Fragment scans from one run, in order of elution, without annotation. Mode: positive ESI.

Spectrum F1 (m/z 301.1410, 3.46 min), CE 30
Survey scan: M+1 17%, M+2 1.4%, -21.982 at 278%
very strong [> 50 %]	301.141

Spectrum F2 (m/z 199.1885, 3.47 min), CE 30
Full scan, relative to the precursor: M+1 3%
very strong [> 50 %]	199.189
weak [≤ 4 %]	74.096	80.948	82.945	100.075

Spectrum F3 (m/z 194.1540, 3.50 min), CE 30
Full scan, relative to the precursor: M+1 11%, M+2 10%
very strong [> 50 %]	194.154
medium [4–15 %]	135.044
weak [≤ 4 %]	98.060	104.070

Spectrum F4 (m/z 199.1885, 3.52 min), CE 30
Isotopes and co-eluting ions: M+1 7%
very strong [> 50 %]	199.189
weak [≤ 4 %]	74.096	80.948	82.945

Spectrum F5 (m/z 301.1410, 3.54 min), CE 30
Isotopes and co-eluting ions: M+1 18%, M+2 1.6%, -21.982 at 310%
very strong [> 50 %]	301.141
weak [≤ 4 %]	220.035

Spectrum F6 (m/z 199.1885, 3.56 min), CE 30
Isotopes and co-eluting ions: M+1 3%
very strong [> 50 %]	199.189
weak [≤ 4 %]	74.096	80.948	82.945	100.076

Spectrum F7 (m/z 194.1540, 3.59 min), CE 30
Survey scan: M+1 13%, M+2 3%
very strong [> 50 %]	194.154
medium [4–15 %]	135.044
weak [≤ 4 %]	98.060

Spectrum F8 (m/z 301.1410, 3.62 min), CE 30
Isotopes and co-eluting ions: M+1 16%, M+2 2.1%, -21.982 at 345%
very strong [> 50 %]	301.141
weak [≤ 4 %]	217.663

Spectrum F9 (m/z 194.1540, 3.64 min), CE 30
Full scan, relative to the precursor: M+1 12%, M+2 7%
very strong [> 50 %]	194.154
medium [4–15 %]	135.044
weak [≤ 4 %]	98.060	104.070

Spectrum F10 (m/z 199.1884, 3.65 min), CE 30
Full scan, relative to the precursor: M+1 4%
very strong [> 50 %]	199.189
weak [≤ 4 %]	74.097	80.948	82.945	100.075

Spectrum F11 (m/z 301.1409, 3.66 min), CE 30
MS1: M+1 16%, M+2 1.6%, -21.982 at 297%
very strong [> 50 %]	301.141
weak [≤ 4 %]	217.660

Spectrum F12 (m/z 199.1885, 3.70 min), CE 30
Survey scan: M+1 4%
very strong [> 50 %]	199.189
weak [≤ 4 %]	74.097	80.948	82.945

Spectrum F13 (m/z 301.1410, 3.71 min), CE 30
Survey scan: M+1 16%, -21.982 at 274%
very strong [> 50 %]	301.141
weak [≤ 4 %]	218.990

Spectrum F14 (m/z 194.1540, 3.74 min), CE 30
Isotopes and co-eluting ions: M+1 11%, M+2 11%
very strong [> 50 %]	194.154
medium [4–15 %]	135.044
weak [≤ 4 %]	98.060

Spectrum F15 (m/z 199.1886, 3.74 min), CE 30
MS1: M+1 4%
very strong [> 50 %]	199.189
weak [≤ 4 %]	74.096	80.948	82.945	100.076

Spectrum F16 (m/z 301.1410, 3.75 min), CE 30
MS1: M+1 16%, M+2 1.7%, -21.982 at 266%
very strong [> 50 %]	301.141
weak [≤ 4 %]	218.979

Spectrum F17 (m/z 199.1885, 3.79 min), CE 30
very strong [> 50 %]	199.189
weak [≤ 4 %]	74.096	80.948	82.945	100.076

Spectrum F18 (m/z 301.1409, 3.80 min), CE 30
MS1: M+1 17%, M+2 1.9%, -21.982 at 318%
very strong [> 50 %]	301.141
weak [≤ 4 %]	216.771

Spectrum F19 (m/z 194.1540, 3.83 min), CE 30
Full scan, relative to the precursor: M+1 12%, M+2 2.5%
very strong [> 50 %]	194.154
medium [4–15 %]	135.044
weak [≤ 4 %]	98.060	104.070

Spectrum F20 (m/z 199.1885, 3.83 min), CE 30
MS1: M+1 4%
very strong [> 50 %]	199.189
weak [≤ 4 %]	74.096	80.948	82.945	100.075

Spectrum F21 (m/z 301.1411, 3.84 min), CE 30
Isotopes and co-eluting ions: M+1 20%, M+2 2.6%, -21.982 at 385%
very strong [> 50 %]	301.141
weak [≤ 4 %]	216.785

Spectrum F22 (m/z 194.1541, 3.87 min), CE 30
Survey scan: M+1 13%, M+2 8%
very strong [> 50 %]	194.154
medium [4–15 %]	135.044
weak [≤ 4 %]	98.060	104.070

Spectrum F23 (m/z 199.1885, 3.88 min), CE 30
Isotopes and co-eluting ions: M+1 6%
very strong [> 50 %]	199.189
weak [≤ 4 %]	74.097	80.948	100.076

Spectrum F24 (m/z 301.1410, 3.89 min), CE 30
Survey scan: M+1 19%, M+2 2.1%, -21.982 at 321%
very strong [> 50 %]	301.141
weak [≤ 4 %]	216.779

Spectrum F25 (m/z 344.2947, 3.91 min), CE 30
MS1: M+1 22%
very strong [> 50 %]	344.295
weak [≤ 4 %]	86.069	86.076	328.267

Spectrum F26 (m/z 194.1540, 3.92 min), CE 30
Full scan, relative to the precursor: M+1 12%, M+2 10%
very strong [> 50 %]	194.154
medium [4–15 %]	135.044
weak [≤ 4 %]	98.060	104.070

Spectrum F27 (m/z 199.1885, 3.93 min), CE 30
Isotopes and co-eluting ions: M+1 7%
very strong [> 50 %]	199.189
weak [≤ 4 %]	74.096	80.948	82.945	100.076

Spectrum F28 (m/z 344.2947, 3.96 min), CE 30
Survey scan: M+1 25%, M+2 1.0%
very strong [> 50 %]	344.295
weak [≤ 4 %]	86.070	86.076	214.199

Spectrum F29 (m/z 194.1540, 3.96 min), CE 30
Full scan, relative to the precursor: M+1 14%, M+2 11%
very strong [> 50 %]	194.154
medium [4–15 %]	135.044
weak [≤ 4 %]	98.060	104.071

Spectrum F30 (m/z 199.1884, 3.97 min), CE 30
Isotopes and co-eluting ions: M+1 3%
very strong [> 50 %]	199.189
weak [≤ 4 %]	74.096	80.948	100.076

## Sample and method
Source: Homo sapiens
Acquired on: Thermo Q Exactive HF hybrid Orbitrap
Method: reversed phase C18, positive mode
Time: 12 days
Material: iPSC-derived cardiomyocytes
Treatment: fatty acid supplementation
Genotype: HADHA mutant
Mass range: lowmz
Study: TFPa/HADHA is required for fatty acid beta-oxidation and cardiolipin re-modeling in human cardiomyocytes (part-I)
